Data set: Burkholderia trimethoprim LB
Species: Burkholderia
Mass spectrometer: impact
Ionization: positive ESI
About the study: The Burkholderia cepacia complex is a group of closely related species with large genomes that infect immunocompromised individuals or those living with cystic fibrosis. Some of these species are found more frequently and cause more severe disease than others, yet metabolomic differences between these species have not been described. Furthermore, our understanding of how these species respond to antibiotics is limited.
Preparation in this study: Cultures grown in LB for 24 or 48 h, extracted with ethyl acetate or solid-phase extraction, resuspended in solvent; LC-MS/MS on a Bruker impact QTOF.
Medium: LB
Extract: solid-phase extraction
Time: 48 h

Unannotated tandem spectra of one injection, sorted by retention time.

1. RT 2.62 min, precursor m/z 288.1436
81.044 | 5
110.058 | 10
111.066 | 4
123.066 | 50
187.097 | 5
201.113 | 9
202.121 | 6
229.108 | 21
230.116 | 54
232.095 | 4
233.103 | 22
245.103 | 42
246.111 | 4
247.119 | 11
257.103 | 37
258.111 | 5
259.082 | 4
261.098 | 100
275.114 | 67
276.121 | 3

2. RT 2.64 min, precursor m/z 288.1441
81.044 | 5
110.058 | 10
111.066 | 4
123.066 | 46
187.097 | 5
201.113 | 9
202.120 | 5
229.107 | 20
230.115 | 55
232.095 | 4
233.103 | 20
245.102 | 39
246.110 | 4
247.118 | 11
257.102 | 35
258.110 | 5
261.097 | 100
275.113 | 63
276.121 | 3

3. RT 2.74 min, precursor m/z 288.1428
81.044 | 5
110.058 | 10
111.066 | 4
123.066 | 49
187.097 | 5
201.112 | 9
202.120 | 5
217.107 | 3
229.107 | 22
230.115 | 55
232.094 | 5
233.102 | 20
245.102 | 41
246.110 | 4
247.118 | 12
257.102 | 36
258.110 | 5
259.082 | 3
261.097 | 100
275.113 | 65
276.120 | 3

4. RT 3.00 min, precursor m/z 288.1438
81.044 | 5
110.058 | 10
111.066 | 4
123.066 | 50
124.073 | 4
181.085 | 3
187.097 | 5
201.112 | 9
202.120 | 6
217.107 | 4
229.108 | 18
230.116 | 52
232.095 | 4
233.102 | 20
245.103 | 45
246.110 | 4
247.118 | 13
257.102 | 36
258.110 | 6
259.082 | 4
261.097 | 100
275.113 | 66

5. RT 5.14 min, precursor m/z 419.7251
70.065 | 54
86.096 | 4
120.081 | 5
127.086 | 6
133.060 | 6
155.081 | 27
183.149 | 14
213.088 | 10
217.134 | 16
218.138 | 3
230.114 | 100
231.117 | 10
240.171 | 4
245.129 | 12
252.135 | 6
337.224 | 8
365.219 | 11
399.204 | 3

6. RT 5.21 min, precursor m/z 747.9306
70.065 | 6
120.080 | 3
127.086 | 5
155.081 | 16
183.149 | 6
211.144 | 7
215.139 | 3
229.155 | 100
230.158 | 13
263.141 | 3
302.150 | 9
308.196 | 7
376.223 | 7
399.203 | 3
530.298 | 97
531.301 | 30
532.304 | 6

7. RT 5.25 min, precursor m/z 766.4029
70.065 | 6
120.080 | 4
127.087 | 5
155.081 | 17
183.149 | 5
211.144 | 5
229.155 | 100
230.114 | 7
230.158 | 12
244.129 | 18
245.128 | 7
302.151 | 8
337.225 | 7
365.218 | 8
376.223 | 6
399.203 | 3
440.250 | 4
530.299 | 83
531.302 | 25
532.304 | 5
594.327 | 7

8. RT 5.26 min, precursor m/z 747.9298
70.065 | 5
127.086 | 5
155.081 | 17
183.149 | 5
211.144 | 7
215.139 | 4
229.155 | 100
230.158 | 13
244.166 | 3
263.139 | 5
302.150 | 9
308.197 | 4
326.171 | 3
376.224 | 7
530.298 | 87
531.302 | 26
532.303 | 5

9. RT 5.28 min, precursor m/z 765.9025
70.065 | 6
120.080 | 4
127.086 | 4
155.081 | 19
211.145 | 4
213.160 | 4
229.155 | 100
230.114 | 8
230.158 | 14
244.129 | 25
245.130 | 6
274.156 | 3
302.151 | 9
337.224 | 8
365.218 | 9
376.224 | 6
399.204 | 3
440.250 | 6
530.298 | 92
531.302 | 27
532.304 | 6
594.328 | 8

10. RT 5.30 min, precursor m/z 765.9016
70.065 | 6
120.080 | 4
127.086 | 5
155.081 | 17
211.144 | 3
213.159 | 5
229.154 | 100
230.114 | 7
230.158 | 12
244.130 | 30
245.131 | 6
302.151 | 9
310.212 | 3
326.245 | 3
337.223 | 8
365.219 | 9
376.223 | 6
399.205 | 3
440.251 | 6
530.298 | 85
531.301 | 27
532.303 | 4
594.326 | 9

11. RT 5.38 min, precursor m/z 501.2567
70.065 | 31
86.096 | 3
120.080 | 5
133.061 | 5
136.075 | 5
155.081 | 10
183.149 | 9
213.086 | 10
217.133 | 4
230.113 | 100
231.116 | 10
233.129 | 5
252.135 | 3
261.125 | 5
501.258 | 4

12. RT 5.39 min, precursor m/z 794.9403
127.086 | 3
155.081 | 12
229.155 | 100
230.157 | 13
302.150 | 10
376.223 | 7
399.203 | 3
530.298 | 70
531.301 | 21
532.304 | 4

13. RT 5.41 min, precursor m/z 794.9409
155.081 | 12
229.155 | 100
230.158 | 12
302.150 | 10
376.224 | 7
530.298 | 71
531.302 | 21
532.305 | 4

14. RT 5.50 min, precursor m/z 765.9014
70.065 | 4
120.081 | 4
127.086 | 5
155.081 | 18
229.154 | 100
230.113 | 7
230.158 | 12
244.129 | 5
274.156 | 3
302.150 | 10
337.223 | 9
365.218 | 10
376.223 | 7
399.203 | 3
530.298 | 96
531.302 | 29
532.303 | 6
594.326 | 8

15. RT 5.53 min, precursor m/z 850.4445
70.065 | 4
132.080 | 12
155.082 | 4
167.082 | 4
183.149 | 7
201.139 | 45
202.141 | 5
229.133 | 39
230.113 | 37
231.117 | 3
257.128 | 86
258.132 | 12
264.135 | 6
349.224 | 15
354.182 | 3
377.219 | 6
411.203 | 30
412.206 | 6
496.292 | 3
508.255 | 3
524.288 | 3
530.299 | 9
531.301 | 3
593.344 | 9
594.346 | 3
621.339 | 6
850.446 | 100

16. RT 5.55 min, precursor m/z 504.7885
70.065 | 27
72.081 | 4
86.096 | 5
101.071 | 5
133.060 | 4
197.127 | 4
213.087 | 7
226.119 | 14
229.154 | 10
230.113 | 100
231.117 | 10
339.203 | 6
468.245 | 5
504.790 | 6

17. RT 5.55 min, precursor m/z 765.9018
70.065 | 4
120.080 | 4
127.086 | 5
155.081 | 16
229.155 | 100
230.114 | 6
230.158 | 13
244.129 | 3
302.150 | 10
337.224 | 8
365.219 | 10
376.224 | 6
399.203 | 4
530.298 | 90
531.301 | 28
532.304 | 5
594.326 | 9

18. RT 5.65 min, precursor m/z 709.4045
70.064 | 11
101.070 | 4
183.148 | 3
215.138 | 100
216.141 | 12
226.119 | 4
229.154 | 17
230.112 | 6
316.185 | 10
326.206 | 7
332.192 | 5
340.160 | 7
425.249 | 3
453.245 | 15
454.248 | 3
530.296 | 10
538.331 | 5
566.328 | 32
567.331 | 10
638.350 | 3
700.395 | 5
700.899 | 5
709.402 | 33

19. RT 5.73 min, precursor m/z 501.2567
70.065 | 28
120.080 | 5
133.060 | 4
136.075 | 5
155.081 | 11
183.148 | 8
213.086 | 9
217.133 | 4
230.112 | 100
231.115 | 10
233.128 | 5
245.127 | 4
252.133 | 4
261.122 | 5
337.223 | 5
501.257 | 5

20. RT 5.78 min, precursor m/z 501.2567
70.065 | 29
120.080 | 5
133.060 | 4
136.075 | 5
155.081 | 11
183.148 | 8
213.086 | 10
217.133 | 4
230.112 | 100
231.115 | 10
233.127 | 5
245.128 | 4
252.134 | 4
261.122 | 5
337.222 | 5
501.257 | 5

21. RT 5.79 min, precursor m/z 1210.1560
594.323 | 6
1001.505 | 100
1002.509 | 60
1003.512 | 19
1004.515 | 5

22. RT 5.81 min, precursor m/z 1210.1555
594.323 | 6
852.481 | 3
1001.507 | 100
1002.509 | 59
1003.513 | 19
1004.517 | 4

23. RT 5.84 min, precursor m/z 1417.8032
566.326 | 1
852.481 | 2
853.483 | 1
1001.510 | 1
1002.510 | 1
1417.803 | 100

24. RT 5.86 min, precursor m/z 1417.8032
852.484 | 2
853.487 | 1
1001.509 | 1
1002.509 | 1
1417.803 | 100

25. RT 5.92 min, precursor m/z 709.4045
70.065 | 10
101.070 | 5
215.138 | 100
216.142 | 11
226.118 | 3
230.113 | 4
316.186 | 13
332.195 | 6
340.161 | 6
391.233 | 4
453.245 | 14
454.248 | 4
538.334 | 5
545.293 | 5
566.329 | 41
567.332 | 12
602.339 | 3
638.350 | 3
700.400 | 5
700.900 | 4
709.405 | 30

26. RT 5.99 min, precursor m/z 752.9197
70.065 | 14
169.133 | 5
173.129 | 5
197.128 | 10
215.139 | 100
216.141 | 13
226.118 | 15
230.113 | 8
244.130 | 5
263.138 | 8
296.197 | 24
308.195 | 6
316.186 | 14
340.162 | 22
357.190 | 5
360.192 | 62
361.194 | 8
395.264 | 7
423.265 | 6
425.252 | 6
453.246 | 19
545.292 | 5
638.351 | 8
653.361 | 51
654.365 | 16
744.414 | 5
751.370 | 7
752.921 | 62

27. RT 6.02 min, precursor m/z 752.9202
70.065 | 13
197.128 | 7
215.138 | 100
216.141 | 12
226.118 | 13
230.113 | 6
244.129 | 4
263.138 | 8
296.196 | 16
308.196 | 5
316.186 | 12
340.161 | 19
360.192 | 45
361.195 | 5
395.264 | 5
425.252 | 6
426.237 | 4
453.246 | 17
454.248 | 4
537.301 | 5
545.292 | 5
638.351 | 7
653.361 | 48
654.363 | 16
655.365 | 5
744.414 | 4
751.367 | 4
752.920 | 48

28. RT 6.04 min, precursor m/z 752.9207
70.065 | 14
173.128 | 5
197.127 | 7
215.138 | 100
216.142 | 11
226.118 | 16
230.114 | 6
263.138 | 7
296.196 | 17
308.196 | 5
316.185 | 14
340.160 | 20
360.191 | 48
361.194 | 6
395.265 | 5
409.244 | 5
425.250 | 7
426.236 | 5
453.246 | 15
454.247 | 5
537.303 | 4
545.295 | 6
638.351 | 10
653.361 | 50
654.363 | 21
655.367 | 5
751.367 | 6
752.919 | 54

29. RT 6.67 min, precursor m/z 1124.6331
199.143 | 3
296.196 | 2
342.180 | 11
344.181 | 9
427.269 | 2
454.228 | 3
455.263 | 12
456.268 | 4
472.239 | 5
472.290 | 4
486.271 | 2
554.333 | 2
555.332 | 3
583.322 | 32
584.325 | 10
585.329 | 2
653.401 | 3
682.392 | 5
683.392 | 2
781.459 | 11
782.461 | 5
827.428 | 12
828.431 | 5
880.527 | 4
926.495 | 26
927.498 | 14
928.500 | 4
1124.631 | 100

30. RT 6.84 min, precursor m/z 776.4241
70.065 | 8
169.133 | 3
197.128 | 6
211.143 | 3
229.154 | 5
230.114 | 13
244.129 | 6
245.113 | 100
246.116 | 13
296.196 | 10
326.208 | 6
331.163 | 10
342.181 | 6
355.160 | 3
373.171 | 3
395.266 | 5
455.265 | 6
472.291 | 3
527.279 | 3
583.324 | 14
584.329 | 3
626.354 | 6
707.408 | 3
725.421 | 35
726.421 | 12
774.424 | 7
776.423 | 42

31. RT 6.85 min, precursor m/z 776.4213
70.065 | 7
101.071 | 4
197.128 | 6
230.113 | 12
244.128 | 3
245.112 | 100
246.116 | 10
296.196 | 11
326.206 | 3
331.161 | 9
342.182 | 6
355.160 | 4
395.264 | 6
455.264 | 6
583.323 | 11
584.327 | 4
626.351 | 5
707.410 | 4
725.418 | 35
726.420 | 14
774.417 | 5
776.422 | 37

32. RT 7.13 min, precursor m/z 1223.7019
199.143 | 2
296.197 | 2
298.213 | 2
324.193 | 2
342.181 | 7
344.181 | 7
395.264 | 4
454.229 | 2
455.266 | 7
456.269 | 2
472.241 | 6
472.290 | 3
555.334 | 2
583.325 | 19
584.326 | 6
639.386 | 2
682.392 | 3
752.469 | 5
753.472 | 2
781.464 | 2
880.528 | 16
881.532 | 8
882.530 | 2
926.498 | 29
927.501 | 14
928.503 | 4
1025.569 | 3
1223.704 | 100

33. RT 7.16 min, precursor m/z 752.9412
70.065 | 4
263.139 | 25
264.142 | 3
360.191 | 100
361.194 | 22
362.197 | 3
459.260 | 3
752.943 | 16

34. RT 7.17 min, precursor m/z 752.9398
70.065 | 4
263.138 | 24
264.142 | 4
360.192 | 100
361.195 | 22
459.261 | 4
752.941 | 15

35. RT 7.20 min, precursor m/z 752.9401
70.065 | 4
263.139 | 28
264.142 | 4
360.191 | 100
361.195 | 22
459.260 | 4
752.942 | 12

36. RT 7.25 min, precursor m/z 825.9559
70.065 | 6
197.128 | 7
199.107 | 10
227.102 | 31
229.117 | 8
230.113 | 21
247.129 | 7
296.197 | 19
298.176 | 5
331.162 | 18
342.181 | 6
344.181 | 100
345.185 | 15
395.265 | 10
397.243 | 6
430.227 | 4
455.265 | 7
472.238 | 5
496.312 | 5
527.283 | 5
583.324 | 24
584.327 | 9
626.352 | 11
707.408 | 7
725.420 | 60
726.422 | 21
727.426 | 6
825.958 | 89

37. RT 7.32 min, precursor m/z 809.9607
70.065 | 4
200.139 | 3
263.139 | 20
264.141 | 4
360.191 | 100
361.195 | 20
459.259 | 4
809.963 | 17

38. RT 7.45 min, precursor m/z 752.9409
70.065 | 4
263.139 | 25
264.142 | 4
360.192 | 100
361.194 | 20
459.261 | 4
752.942 | 12

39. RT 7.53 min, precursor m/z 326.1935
326.194 | 100

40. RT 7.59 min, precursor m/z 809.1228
70.065 | 10
86.096 | 4
101.071 | 5
197.129 | 6
230.113 | 5
245.113 | 100
246.117 | 11
296.198 | 5
342.181 | 7
360.192 | 6
453.246 | 5
455.265 | 7
566.329 | 11
567.335 | 4
583.325 | 12
584.330 | 5
799.469 | 6
799.971 | 6
807.446 | 6
809.123 | 63

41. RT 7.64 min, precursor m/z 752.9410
70.065 | 6
72.080 | 3
126.054 | 3
229.155 | 6
245.112 | 3
263.139 | 28
264.142 | 5
360.191 | 100
361.194 | 21
752.939 | 17

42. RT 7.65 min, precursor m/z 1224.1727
245.113 | 6
453.243 | 2
566.328 | 7
567.332 | 2
583.322 | 2
821.434 | 2
821.773 | 2
827.429 | 3
828.430 | 2
1101.608 | 2
1102.119 | 3
1212.677 | 2
1213.180 | 6
1213.682 | 5
1224.170 | 100

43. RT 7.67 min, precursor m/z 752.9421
70.065 | 7
72.080 | 3
229.154 | 8
245.114 | 5
263.139 | 32
264.141 | 5
308.197 | 3
360.190 | 100
361.194 | 20
362.196 | 4
459.260 | 3
752.939 | 21

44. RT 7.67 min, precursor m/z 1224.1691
245.112 | 8
566.328 | 5
567.331 | 2
583.322 | 2
821.437 | 2
821.768 | 2
827.426 | 2
1212.677 | 4
1213.176 | 5
1213.683 | 4
1214.174 | 2
1224.170 | 100

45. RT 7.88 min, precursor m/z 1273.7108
344.181 | 8
566.329 | 4
855.124 | 2
1262.213 | 3
1262.708 | 5
1263.218 | 5
1263.715 | 2
1273.704 | 100

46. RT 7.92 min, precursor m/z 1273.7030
344.181 | 7
566.329 | 4
854.460 | 2
854.797 | 3
1262.717 | 5
1263.221 | 5
1263.725 | 2
1273.709 | 100

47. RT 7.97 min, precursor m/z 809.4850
70.065 | 7
72.081 | 4
120.080 | 4
211.144 | 5
229.155 | 4
245.126 | 6
279.169 | 5
342.179 | 5
360.190 | 6
376.222 | 10
473.274 | 100
474.277 | 30
475.279 | 6
572.340 | 4
809.480 | 38

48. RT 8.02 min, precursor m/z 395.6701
70.065 | 19
147.076 | 10
210.014 | 100
211.017 | 10
211.143 | 5
212.011 | 38
229.154 | 6
238.007 | 13
244.129 | 32

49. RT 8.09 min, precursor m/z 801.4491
70.065 | 8
197.129 | 4
229.153 | 5
230.114 | 4
245.114 | 11
263.138 | 24
360.192 | 100
361.195 | 22
696.401 | 11
696.902 | 5
799.461 | 7
799.792 | 8
801.455 | 18

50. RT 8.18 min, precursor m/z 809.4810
70.064 | 11
72.080 | 4
195.113 | 4
211.143 | 4
217.132 | 4
229.154 | 9
245.122 | 12
342.183 | 7
344.181 | 4
360.191 | 9
376.223 | 10
473.275 | 100
474.278 | 30
743.936 | 4
751.430 | 4
809.485 | 40

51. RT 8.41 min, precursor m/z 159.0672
92.050 | 7
120.044 | 13
130.064 | 39
131.068 | 4
159.067 | 100
